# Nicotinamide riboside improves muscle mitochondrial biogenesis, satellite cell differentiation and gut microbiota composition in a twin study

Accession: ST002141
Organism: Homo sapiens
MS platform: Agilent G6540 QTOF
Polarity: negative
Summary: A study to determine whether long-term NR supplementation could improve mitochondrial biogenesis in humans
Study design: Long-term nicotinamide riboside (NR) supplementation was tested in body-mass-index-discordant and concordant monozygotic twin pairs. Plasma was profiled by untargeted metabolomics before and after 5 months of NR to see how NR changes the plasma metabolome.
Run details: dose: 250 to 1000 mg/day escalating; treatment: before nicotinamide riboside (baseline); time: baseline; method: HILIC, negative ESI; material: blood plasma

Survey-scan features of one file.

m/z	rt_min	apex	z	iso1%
829.178	0.43	1.4e5	1	26
893.191	0.43	1.2e5	1	28
573.128	0.43	7.2e4	1	17
743.165	0.43	1.5e4	1	26
807.178	0.43	1.5e4	-	-
679.152	0.43	1.5e4	1	28
615.140	0.43	1.4e4	-	-
871.190	0.43	1.3e4	1	33
509.117	0.43	1.1e4	-	-
935.203	0.43	1.0e4	-	-
729.182	0.43	7.9e3	-	-
999.215	0.43	7.0e3	1	48
793.195	0.43	6.9e3	-	-
827.161	0.43	6.5e3	-	-
665.171	0.43	6.4e3	-	-
857.206	0.43	6.0e3	-	-
891.175	0.43	5.6e3	-	-
955.186	0.43	4.9e3	-	-
921.219	0.43	4.8e3	-	-
985.231	0.43	4.2e3	-	-
1083.211	0.43	3.8e3	-	-
625.006	0.43	1.3e3	-	-
551.127	0.44	8.4e3	-	-
398.998	0.44	1.8e3	-	-
336.992	0.44	1.8e3	-	-
558.996	0.44	1.8e3	-	-
474.995	0.44	1.7e3	-	-
640.999	0.44	1.7e3	-	-
320.994	0.44	1.7e3	-	-
284.997	0.44	1.6e3	-	-
482.993	0.44	1.6e3	-	-
723.002	0.44	1.6e3	-	-
529.002	0.44	1.6e3	-	-
486.998	0.44	1.5e3	-	-
468.995	0.44	1.5e3	-	-
583.255	0.45	7.0e4	1	37
244.988	0.45	2.8e3	-	-
226.994	0.45	2.4e3	-	-
434.995	0.45	2.0e3	-	-
458.994	0.45	1.9e3	-	-
450.997	0.45	1.9e3	-	-
382.999	0.45	1.9e3	-	-
344.989	0.45	1.8e3	-	-
262.993	0.45	1.7e3	-	-
476.997	0.45	1.7e3	-	-
562.994	0.45	1.7e3	-	-
318.992	0.45	1.6e3	-	-
322.993	0.45	1.6e3	-	-
590.998	0.45	1.5e3	-	-
655.004	0.45	1.5e3	-	-
484.994	0.45	1.5e3	-	-
575.005	0.45	1.4e3	-	-
406.994	0.45	1.4e3	-	-
709.002	0.45	1.4e3	-	-
370.992	0.45	1.3e3	-	-
462.992	0.45	1.3e3	-	-
381.001	0.45	1.3e3	-	-
346.997	0.45	1.3e3	-	-
663.003	0.45	1.3e3	-	-
505.001	0.46	2.0e3	-	-
500.996	0.46	2.0e3	-	-
334.996	0.46	2.0e3	-	-
384.995	0.46	2.0e3	-	-
304.993	0.46	1.9e3	-	-
414.999	0.46	1.9e3	-	-
324.993	0.46	1.8e3	-	-
302.992	0.46	1.8e3	-	-
452.997	0.46	1.7e3	-	-
274.994	0.46	1.7e3	-	-
523.000	0.46	1.7e3	-	-
518.996	0.46	1.7e3	-	-
426.991	0.46	1.7e3	-	-
526.997	0.46	1.6e3	-	-
548.997	0.46	1.6e3	-	-
543.004	0.46	1.6e3	-	-
322.998	0.46	1.5e3	-	-
130.993	0.46	1.5e3	-	-
192.991	0.46	1.5e3	-	-
298.995	0.46	1.5e3	-	-
455.002	0.46	1.5e3	-	-
230.988	0.46	1.5e3	-	-
667.003	0.46	1.5e3	-	-
312.992	0.46	1.5e3	-	-
611.002	0.46	1.5e3	-	-
316.997	0.46	1.5e3	-	-
292.990	0.46	1.5e3	-	-
512.997	0.46	1.4e3	-	-
621.000	0.46	1.4e3	-	-
412.993	0.46	1.4e3	-	-
627.001	0.46	1.4e3	-	-
551.002	0.46	1.4e3	-	-
254.990	0.46	1.4e3	-	-
212.993	0.46	1.4e3	-	-
506.994	0.46	1.4e3	-	-
661.006	0.46	1.3e3	-	-
364.994	0.46	1.3e3	-	-
398.063	0.47	1.0e4	-	-
259.000	0.47	3.0e3	-	-
341.000	0.47	2.7e3	-	-
294.986	0.47	2.5e3	-	-
268.989	0.47	2.1e3	-	-
432.998	0.47	2.1e3	-	-
367.002	0.47	2.0e3	-	-
416.999	0.47	2.0e3	-	-
547.000	0.47	2.0e3	-	-
473.003	0.47	2.0e3	-	-
352.993	0.47	1.9e3	-	-
448.998	0.47	1.8e3	-	-
500.999	0.47	1.8e3	-	-
540.997	0.47	1.8e3	-	-
306.999	0.47	1.7e3	-	-
372.999	0.47	1.7e3	-	-
286.992	0.47	1.7e3	-	-
430.997	0.47	1.7e3	-	-
118.993	0.47	1.7e3	-	-
180.990	0.47	1.6e3	-	-
645.004	0.47	1.6e3	-	-
482.998	0.47	1.6e3	-	-
563.000	0.47	1.6e3	-	-
480.998	0.47	1.6e3	-	-
715.002	0.47	1.5e3	-	-
647.000	0.47	1.5e3	-	-
544.997	0.47	1.5e3	-	-
697.002	0.47	1.5e3	-	-
533.003	0.47	1.5e3	-	-
470.996	0.47	1.5e3	-	-
310.997	0.47	1.5e3	-	-
561.000	0.47	1.5e3	-	-
354.994	0.47	1.4e3	-	-
524.995	0.47	1.4e3	-	-
653.000	0.47	1.3e3	-	-
542.997	0.47	1.3e3	-	-
432.013	0.48	3.3e3	-	-
308.998	0.48	3.1e3	-	-
294.988	0.48	2.2e3	-	-
423.003	0.48	2.1e3	-	-
376.990	0.48	2.0e3	-	-
555.004	0.48	1.9e3	-	-
338.995	0.48	1.7e3	-	-
437.000	0.48	1.7e3	-	-
623.000	0.48	1.6e3	-	-
494.998	0.48	1.6e3	-	-
719.005	0.48	1.6e3	-	-
649.002	0.48	1.5e3	-	-
665.003	0.48	1.5e3	-	-
496.998	0.48	1.4e3	-	-
534.999	0.48	1.4e3	-	-
420.994	0.48	1.4e3	-	-
775.005	0.48	1.4e3	-	-
566.995	0.48	1.4e3	-	-
735.005	0.48	1.4e3	-	-
643.001	0.48	1.4e3	-	-
300.996	0.48	1.4e3	-	-
619.002	0.48	1.4e3	-	-
727.011	0.48	1.3e3	-	-
374.992	0.49	1.8e3	-	-
502.997	0.49	1.7e3	-	-
388.994	0.49	1.6e3	-	-
571.000	0.49	1.5e3	-	-
683.002	0.49	1.5e3	-	-
536.996	0.49	1.4e3	-	-
767.004	0.49	1.4e3	-	-
462.998	0.49	1.4e3	-	-
568.999	0.49	1.4e3	-	-
687.004	0.50	1.4e3	-	-
203.002	0.51	1.8e3	-	-
695.001	0.51	1.4e3	-	-
107.050	0.53	4.3e3	-	-
300.992	0.53	1.4e3	-	-
187.007	0.54	1.1e5	1	9
419.059	0.54	4.6e3	-	-
153.020	0.54	4.0e3	-	-
239.093	0.55	1.2e4	-	-
172.992	0.55	8.5e3	-	-
344.986	0.55	2.0e3	-	-
685.001	0.55	1.3e3	-	-
178.881	0.58	5.7e3	-	-
180.879	0.59	3.0e3	-	-
554.998	0.62	1.3e3	-	-
368.987	0.62	1.3e3	-	-
836.577	0.64	2.3e3	-	-
838.593	0.64	2.0e3	-	-
480.996	0.64	1.3e3	-	-
352.998	0.64	1.3e3	-	-
179.058	0.65	1.3e4	-	-
878.590	0.65	9.0e3	1	54
422.999	0.65	1.5e3	-	-
304.993	0.65	1.5e3	-	-
426.993	0.65	1.4e3	-	-
354.994	0.65	1.3e3	-	-
552.995	0.65	1.3e3	-	-
850.559	0.66	2.5e4	1	52
852.574	0.66	1.5e4	1	46
854.589	0.66	7.3e3	1	45
374.993	0.66	1.8e3	-	-
565.001	0.66	1.7e3	-	-
437.001	0.66	1.7e3	-	-
605.002	0.66	1.5e3	-	-
438.996	0.66	1.5e3	-	-
416.997	0.66	1.5e3	-	-
